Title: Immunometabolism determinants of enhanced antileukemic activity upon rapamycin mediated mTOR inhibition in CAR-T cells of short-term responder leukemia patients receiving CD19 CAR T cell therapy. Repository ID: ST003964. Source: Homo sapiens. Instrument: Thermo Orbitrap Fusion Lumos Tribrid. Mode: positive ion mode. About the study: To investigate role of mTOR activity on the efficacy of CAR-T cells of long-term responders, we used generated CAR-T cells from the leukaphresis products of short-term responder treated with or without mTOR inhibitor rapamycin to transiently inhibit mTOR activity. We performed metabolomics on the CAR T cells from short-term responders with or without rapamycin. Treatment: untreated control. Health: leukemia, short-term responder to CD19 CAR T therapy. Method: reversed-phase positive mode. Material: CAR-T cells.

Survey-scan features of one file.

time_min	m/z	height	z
13.29	298.347	3.2e5	-
13.29	414.285	3.2e5	-
13.29	244.154	3.0e5	-
13.30	216.138	3.8e5	-
13.31	490.817	1.8e6	-
13.31	508.828	8.4e5	-
13.31	279.195	4.9e5	-
13.31	492.817	4.8e5	-
13.31	111.522	4.4e5	-
13.31	382.244	4.0e5	-
13.31	330.227	3.8e5	-
13.31	533.257	3.2e5	-
13.32	297.133	1.3e6	-
13.32	467.801	7.0e5	-
13.32	453.189	6.1e5	-
13.32	149.956	5.2e5	-
13.32	133.065	4.0e5	-
13.32	165.127	3.8e5	-
13.32	526.287	3.6e5	-
13.32	363.217	3.5e5	-
13.32	462.306	3.3e5	-
13.32	243.123	3.2e5	-
13.32	359.168	3.0e5	-
13.33	616.463	1.1e6	1
13.33	431.207	7.8e5	1
13.33	515.246	5.4e5	-
13.33	462.270	4.1e5	-
13.34	674.469	3.1e5	-
13.34	315.180	3.1e5	-
13.34	587.304	3.0e5	-
13.34	365.157	2.9e5	-
13.35	177.091	3.1e5	-
13.35	346.259	3.0e5	-
13.35	403.232	2.9e5	-
13.36	417.210	3.3e5	-
13.37	328.248	4.3e5	-
13.37	305.173	4.2e5	-
13.37	111.522	3.9e5	-
13.37	429.210	3.1e5	-
13.37	185.117	3.1e5	-
